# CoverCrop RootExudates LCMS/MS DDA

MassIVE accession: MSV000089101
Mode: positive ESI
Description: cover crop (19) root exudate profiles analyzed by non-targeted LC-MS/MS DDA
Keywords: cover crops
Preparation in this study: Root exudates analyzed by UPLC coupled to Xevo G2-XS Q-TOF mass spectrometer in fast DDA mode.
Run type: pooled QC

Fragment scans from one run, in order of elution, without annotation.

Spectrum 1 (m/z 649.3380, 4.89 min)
mz=120.082; height=320
mz=157.092; height=83
mz=187.110; height=114
mz=189.174; height=57
mz=263.106; height=67
mz=300.149; height=121
mz=317.144; height=86
mz=362.155; height=62
mz=362.175; height=64
mz=363.182; height=62
mz=365.177; height=67
mz=366.166; height=68
mz=367.196; height=58
mz=371.203; height=73
mz=391.194; height=169
mz=401.181; height=96
mz=419.193; height=999
mz=472.252; height=99
mz=490.264; height=413
mz=490.276; height=154
mz=491.275; height=150
mz=518.265; height=578
mz=519.261; height=85
mz=526.266; height=60
mz=560.056; height=57
mz=580.320; height=116
mz=631.357; height=72
mz=632.344; height=61

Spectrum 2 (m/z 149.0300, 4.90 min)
mz=77.038; height=901
mz=78.045; height=75
mz=91.057; height=39
mz=91.064; height=34
mz=105.034; height=999
mz=105.041; height=214
mz=106.033; height=34
mz=106.039; height=61
mz=122.026; height=34
mz=131.093; height=35

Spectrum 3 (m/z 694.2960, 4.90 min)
mz=120.065; height=134
mz=138.090; height=999
mz=146.059; height=250
mz=166.087; height=646
mz=247.108; height=529
mz=263.100; height=115
mz=265.117; height=187
mz=285.164; height=153
mz=311.143; height=578
mz=312.144; height=167
mz=337.155; height=100
mz=366.167; height=320
mz=392.146; height=111
mz=392.159; height=195
mz=394.175; height=280
mz=410.175; height=290
mz=412.187; height=431
mz=413.187; height=170
mz=529.223; height=122
mz=547.257; height=131
mz=557.233; height=123
mz=575.247; height=336
mz=576.247; height=103
mz=576.265; height=153
mz=593.271; height=117
mz=676.302; height=255
mz=677.320; height=113
mz=694.292; height=137

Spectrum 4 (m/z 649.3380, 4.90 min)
mz=120.080; height=202
mz=215.104; height=210
mz=352.136; height=99
mz=371.189; height=183
mz=371.207; height=145
mz=391.188; height=89
mz=419.180; height=250
mz=419.194; height=999
mz=420.198; height=184
mz=422.066; height=94
mz=450.186; height=129
mz=473.255; height=127
mz=477.762; height=84
mz=490.251; height=107
mz=490.273; height=361
mz=491.256; height=89
mz=491.277; height=176
mz=508.174; height=81
mz=513.921; height=113
mz=518.258; height=285
mz=518.284; height=318
mz=519.268; height=390
mz=519.287; height=92
mz=631.363; height=138
mz=632.379; height=140
mz=637.751; height=118
mz=640.282; height=103
mz=649.340; height=256

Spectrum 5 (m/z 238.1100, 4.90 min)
mz=55.053; height=139
mz=55.060; height=148
mz=67.055; height=284
mz=79.054; height=247
mz=81.069; height=323
mz=91.051; height=287
mz=91.060; height=413
mz=93.075; height=111
mz=95.030; height=136
mz=98.058; height=283
mz=98.063; height=337
mz=105.069; height=241
mz=109.067; height=136
mz=110.075; height=200
mz=110.100; height=130
mz=128.144; height=151
mz=131.089; height=260
mz=133.097; height=194
mz=135.120; height=145
mz=138.069; height=219
mz=159.113; height=114
mz=175.130; height=166
mz=178.038; height=133
mz=178.080; height=120
mz=205.105; height=114
mz=210.180; height=256
mz=210.193; height=999
mz=211.081; height=157

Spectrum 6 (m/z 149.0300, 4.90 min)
mz=65.045; height=43
mz=77.039; height=999
mz=78.043; height=106
mz=91.058; height=57
mz=103.057; height=32
mz=105.033; height=897
mz=107.072; height=31

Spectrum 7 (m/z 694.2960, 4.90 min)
mz=120.067; height=141
mz=138.094; height=999
mz=146.060; height=130
mz=166.088; height=385
mz=237.127; height=195
mz=247.107; height=614
mz=265.117; height=157
mz=265.127; height=83
mz=291.106; height=95
mz=311.141; height=581
mz=337.158; height=107
mz=365.149; height=82
mz=366.169; height=147
mz=384.183; height=88
mz=392.149; height=173
mz=394.173; height=101
mz=410.166; height=116
mz=412.189; height=304
mz=450.147; height=74
mz=511.219; height=111
mz=529.225; height=86
mz=529.253; height=172
mz=530.235; height=88
mz=547.254; height=80
mz=557.236; height=167
mz=575.243; height=119
mz=575.261; height=83
mz=676.301; height=246

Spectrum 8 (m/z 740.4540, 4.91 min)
mz=89.060; height=316
mz=131.071; height=78
mz=133.086; height=999
mz=175.096; height=55
mz=177.113; height=596
mz=219.128; height=51
mz=221.140; height=128
mz=265.165; height=68
mz=265.173; height=39
mz=309.187; height=57
mz=353.216; height=30
mz=397.242; height=39
mz=415.225; height=42
mz=441.271; height=44
mz=679.409; height=35
mz=723.437; height=798
mz=724.440; height=234
mz=724.476; height=30
mz=740.459; height=380

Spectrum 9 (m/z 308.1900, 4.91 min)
mz=95.084; height=52
mz=106.065; height=62
mz=107.082; height=107
mz=132.087; height=69
mz=136.112; height=47
mz=145.071; height=53
mz=147.123; height=61
mz=162.139; height=85
mz=176.145; height=103
mz=188.145; height=71
mz=192.179; height=53
mz=198.128; height=43
mz=216.139; height=256
mz=216.152; height=41
mz=234.151; height=119
mz=234.158; height=45
mz=244.205; height=169
mz=245.210; height=68
mz=254.188; height=46
mz=262.219; height=64
mz=266.141; height=45
mz=272.197; height=682
mz=272.209; height=657
mz=273.200; height=166
mz=290.213; height=999
mz=291.209; height=56
mz=291.222; height=77
mz=308.190; height=52

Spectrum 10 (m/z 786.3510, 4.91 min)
mz=110.073; height=11
mz=156.080; height=45
mz=275.114; height=8
mz=286.184; height=8
mz=376.153; height=14
mz=376.170; height=21
mz=477.238; height=13
mz=556.256; height=16
mz=600.321; height=13
mz=612.232; height=11
mz=640.246; height=17
mz=658.255; height=95
mz=658.283; height=16
mz=659.247; height=9
mz=659.285; height=23
mz=662.178; height=9
mz=688.728; height=9
mz=698.851; height=8
mz=726.326; height=164
mz=727.301; height=14
mz=727.328; height=54
mz=729.312; height=22
mz=763.809; height=12
mz=768.308; height=9
mz=768.345; height=33
mz=768.427; height=12
mz=769.354; height=12
mz=786.359; height=999

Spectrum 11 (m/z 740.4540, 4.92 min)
mz=87.041; height=30
mz=89.060; height=337
mz=131.072; height=46
mz=133.086; height=999
mz=134.085; height=30
mz=175.097; height=91
mz=177.113; height=483
mz=219.120; height=41
mz=221.137; height=92
mz=265.163; height=70
mz=309.191; height=55
mz=353.213; height=35
mz=353.228; height=34
mz=397.239; height=34
mz=441.275; height=36
mz=723.436; height=619
mz=724.443; height=167
mz=740.463; height=459

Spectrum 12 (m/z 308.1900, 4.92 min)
mz=107.075; height=66
mz=107.092; height=72
mz=111.042; height=66
mz=120.082; height=86
mz=120.093; height=152
mz=124.078; height=57
mz=136.109; height=84
mz=148.114; height=148
mz=174.135; height=67
mz=189.156; height=79
mz=192.176; height=56
mz=193.187; height=68
mz=204.108; height=84
mz=210.099; height=61
mz=216.148; height=163
mz=221.147; height=100
mz=231.174; height=56
mz=234.157; height=149
mz=244.197; height=109
mz=244.212; height=162
mz=254.193; height=81
mz=262.222; height=254
mz=263.180; height=70
mz=272.205; height=999
mz=273.204; height=83
mz=290.211; height=749
mz=291.195; height=67
mz=291.212; height=85

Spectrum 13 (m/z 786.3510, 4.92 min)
mz=149.095; height=13
mz=156.075; height=45
mz=156.084; height=15
mz=270.122; height=11
mz=341.127; height=10
mz=369.111; height=17
mz=376.163; height=48
mz=407.264; height=11
mz=421.229; height=12
mz=428.205; height=18
mz=430.141; height=11
mz=445.204; height=18
mz=462.099; height=12
mz=468.233; height=13
mz=503.208; height=14
mz=658.268; height=105
mz=659.236; height=11
mz=659.264; height=14
mz=709.318; height=14
mz=723.311; height=11
mz=726.321; height=161
mz=727.236; height=12
mz=727.341; height=83
mz=742.333; height=12
mz=765.961; height=12
mz=768.220; height=19
mz=768.769; height=19
mz=786.359; height=999

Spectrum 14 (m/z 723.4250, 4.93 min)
mz=87.041; height=33
mz=87.047; height=76
mz=89.007; height=40
mz=89.061; height=433
mz=117.089; height=44
mz=131.070; height=147
mz=133.087; height=999
mz=134.088; height=31
mz=134.096; height=46
mz=159.108; height=48
mz=175.103; height=37
mz=177.113; height=439
mz=221.139; height=105
mz=285.157; height=40
mz=353.223; height=33
mz=365.164; height=37
mz=608.232; height=62
mz=723.429; height=199

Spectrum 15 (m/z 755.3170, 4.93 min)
mz=133.088; height=66
mz=200.087; height=38
mz=246.125; height=51
mz=274.121; height=237
mz=345.140; height=64
mz=376.154; height=153
mz=393.170; height=100
mz=393.186; height=155
mz=411.188; height=201
mz=419.163; height=55
mz=437.181; height=178
mz=438.192; height=77
mz=440.260; height=40
mz=476.184; height=86
mz=511.230; height=59
mz=538.224; height=65
mz=538.244; height=48
mz=539.228; height=84
mz=556.240; height=999
mz=557.243; height=347
mz=636.269; height=149
mz=636.301; height=36
mz=637.274; height=84
mz=649.644; height=47
mz=737.306; height=72
mz=738.301; height=82
mz=739.306; height=39
mz=755.313; height=127

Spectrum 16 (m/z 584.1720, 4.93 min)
mz=140.051; height=45
mz=145.061; height=89
mz=155.081; height=46
mz=162.021; height=47
mz=233.058; height=200
mz=243.080; height=262
mz=261.090; height=999
mz=262.093; height=87
mz=277.107; height=81
mz=278.112; height=60
mz=285.058; height=305
mz=285.071; height=101
mz=291.068; height=280
mz=291.084; height=61
mz=302.083; height=150
mz=308.101; height=51
mz=320.095; height=268
mz=330.087; height=47
mz=334.113; height=222
mz=386.103; height=177
mz=387.104; height=85
mz=396.085; height=75
mz=405.107; height=109
mz=414.101; height=44
mz=437.137; height=156
mz=471.123; height=64
mz=491.145; height=80
mz=509.164; height=89

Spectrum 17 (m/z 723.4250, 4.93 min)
mz=87.044; height=78
mz=89.060; height=428
mz=89.069; height=56
mz=116.069; height=38
mz=131.070; height=80
mz=133.087; height=999
mz=134.086; height=34
mz=175.095; height=80
mz=177.110; height=279
mz=177.120; height=127
mz=178.115; height=72
mz=221.134; height=44
mz=295.075; height=36
mz=608.256; height=38
mz=696.005; height=68
mz=705.264; height=33
mz=707.303; height=33
mz=719.372; height=34
mz=723.433; height=74

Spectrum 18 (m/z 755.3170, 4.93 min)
mz=103.043; height=79
mz=120.066; height=72
mz=133.082; height=72
mz=133.087; height=166
mz=146.064; height=71
mz=147.060; height=65
mz=207.127; height=64
mz=264.141; height=72
mz=274.115; height=150
mz=274.125; height=85
mz=292.137; height=77
mz=345.146; height=171
mz=347.147; height=56
mz=393.180; height=154
mz=411.196; height=231
mz=437.185; height=187
mz=556.243; height=999
mz=557.232; height=136
mz=557.251; height=165
mz=637.263; height=71
mz=720.289; height=60
mz=737.316; height=183
mz=738.312; height=137
mz=738.343; height=77
mz=738.388; height=118
mz=738.429; height=75
mz=739.367; height=56
mz=755.313; height=377

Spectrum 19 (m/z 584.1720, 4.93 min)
mz=130.051; height=57
mz=162.028; height=64
mz=233.051; height=73
mz=233.063; height=84
mz=243.077; height=150
mz=243.088; height=66
mz=261.090; height=999
mz=262.102; height=84
mz=277.107; height=106
mz=285.060; height=279
mz=291.069; height=199
mz=291.080; height=99
mz=302.087; height=152
mz=320.085; height=103
mz=320.097; height=244
mz=330.077; height=101
mz=331.082; height=58
mz=334.110; height=237
mz=386.107; height=190
mz=387.106; height=138
mz=396.095; height=89
mz=405.111; height=180
mz=437.121; height=57
mz=437.134; height=162
mz=437.156; height=130
mz=453.115; height=62
mz=491.154; height=56
mz=509.162; height=71

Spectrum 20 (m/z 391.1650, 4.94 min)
mz=84.084; height=218
mz=103.060; height=244
mz=109.073; height=184
mz=114.055; height=214
mz=126.088; height=218
mz=130.070; height=175
mz=146.056; height=252
mz=146.065; height=175
mz=155.132; height=244
mz=163.095; height=171
mz=178.119; height=192
mz=181.993; height=248
mz=191.107; height=205
mz=191.185; height=184
mz=222.156; height=252
mz=224.065; height=192
mz=233.139; height=252
mz=237.161; height=218
mz=238.181; height=999
mz=257.215; height=380
mz=273.150; height=252
mz=294.217; height=222
mz=346.114; height=171
mz=348.189; height=218
mz=364.299; height=333
mz=374.206; height=287
mz=374.232; height=175
mz=374.248; height=188

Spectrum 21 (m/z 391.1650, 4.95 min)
mz=70.069; height=211
mz=113.129; height=385
mz=114.091; height=399
mz=119.052; height=216
mz=133.090; height=211
mz=156.081; height=277
mz=165.065; height=254
mz=208.142; height=207
mz=212.110; height=282
mz=218.130; height=239
mz=222.147; height=244
mz=238.188; height=999
mz=261.066; height=230
mz=261.170; height=254
mz=287.180; height=202
mz=292.175; height=225
mz=295.141; height=202
mz=302.149; height=329
mz=305.021; height=371
mz=306.070; height=216
mz=311.134; height=272
mz=313.158; height=295
mz=318.251; height=277
mz=348.176; height=221
mz=356.196; height=251
mz=373.241; height=241
mz=374.193; height=385
mz=391.159; height=329

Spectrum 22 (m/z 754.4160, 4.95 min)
mz=103.040; height=282
mz=114.092; height=198
mz=133.087; height=478
mz=178.103; height=212
mz=270.183; height=198
mz=273.166; height=264
mz=378.178; height=245
mz=411.206; height=222
mz=456.237; height=288
mz=475.153; height=217
mz=503.237; height=226
mz=504.272; height=288
mz=530.786; height=335
mz=550.199; height=212
mz=552.251; height=250
mz=556.247; height=395
mz=563.344; height=269
mz=619.748; height=292
mz=636.316; height=231
mz=694.313; height=208
mz=695.098; height=217
mz=711.367; height=420
mz=712.378; height=278
mz=736.350; height=198
mz=736.377; height=391
mz=737.357; height=368
mz=737.413; height=198
mz=754.415; height=999

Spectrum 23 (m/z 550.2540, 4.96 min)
mz=195.003; height=114
mz=360.249; height=47
mz=360.262; height=39
mz=378.262; height=999
mz=379.266; height=150
mz=396.273; height=40

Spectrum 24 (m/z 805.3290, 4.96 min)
mz=120.082; height=56
mz=146.058; height=50
mz=265.121; height=321
mz=266.125; height=41
mz=289.113; height=76
mz=360.147; height=208
mz=446.191; height=197
mz=446.212; height=51
mz=624.257; height=999
mz=625.260; height=208
mz=805.337; height=220

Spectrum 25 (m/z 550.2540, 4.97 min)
mz=195.005; height=159
mz=378.261; height=999
mz=379.264; height=166
mz=392.148; height=51

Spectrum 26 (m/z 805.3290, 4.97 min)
mz=120.082; height=49
mz=265.119; height=300
mz=289.111; height=46
mz=360.145; height=109
mz=446.193; height=152
mz=624.259; height=999
mz=625.250; height=70
mz=625.268; height=176
mz=805.332; height=174

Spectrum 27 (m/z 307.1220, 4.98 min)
mz=77.046; height=626
mz=81.073; height=313
mz=105.074; height=506
mz=118.122; height=359
mz=121.106; height=999
mz=124.115; height=306
mz=134.077; height=486
mz=137.098; height=280
mz=137.112; height=433
mz=145.106; height=286
mz=148.083; height=393
mz=149.096; height=400
mz=150.097; height=413
mz=166.118; height=406
mz=166.127; height=546
mz=173.089; height=300
mz=178.063; height=273
mz=198.072; height=273
mz=201.127; height=300
mz=212.164; height=293
mz=226.102; height=399
mz=234.123; height=359
mz=249.111; height=406
mz=257.137; height=326
mz=266.143; height=280
mz=289.145; height=439
mz=290.215; height=612
mz=292.202; height=459

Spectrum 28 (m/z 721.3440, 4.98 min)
mz=118.070; height=23
mz=133.065; height=19
mz=232.138; height=17
mz=233.125; height=18
mz=243.101; height=18
mz=243.114; height=80
mz=244.120; height=22
mz=261.124; height=56
mz=348.161; height=19
mz=356.198; height=159
mz=366.168; height=535
mz=367.167; height=62
mz=483.235; height=25
mz=511.221; height=109
mz=512.221; height=22
mz=562.207; height=17
mz=652.297; height=108
mz=653.297; height=32
mz=703.359; height=17
mz=721.355; height=999

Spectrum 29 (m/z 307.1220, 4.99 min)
mz=84.049; height=415
mz=94.073; height=373
mz=114.093; height=887
mz=119.090; height=473
mz=124.056; height=373
mz=125.098; height=357
mz=141.119; height=481
mz=147.117; height=315
mz=149.099; height=999
mz=159.113; height=332
mz=162.075; height=340
mz=173.089; height=337
mz=177.078; height=323
mz=179.088; height=307
mz=189.128; height=593
mz=189.140; height=449
mz=217.068; height=373
mz=217.154; height=506
mz=219.089; height=348
mz=225.082; height=426
mz=226.078; height=323
mz=246.088; height=423
mz=249.105; height=340
mz=259.175; height=332
mz=261.138; height=631
mz=264.109; height=365
mz=289.139; height=514
mz=290.205; height=340

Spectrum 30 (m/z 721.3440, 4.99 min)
mz=138.093; height=39
mz=146.057; height=33
mz=146.066; height=50
mz=202.087; height=34
mz=215.120; height=32
mz=243.114; height=179
mz=261.124; height=157
mz=269.110; height=35
mz=292.138; height=45
mz=356.196; height=329
mz=366.167; height=999
mz=367.161; height=67
mz=367.175; height=221
mz=405.188; height=32
mz=434.160; height=34
mz=483.222; height=49
mz=493.215; height=72
mz=496.224; height=31
mz=511.204; height=44
mz=511.230; height=131
mz=511.345; height=48
mz=556.226; height=48
mz=567.320; height=73
mz=652.299; height=189
mz=653.282; height=37
mz=693.360; height=41
mz=694.369; height=35
mz=704.343; height=37
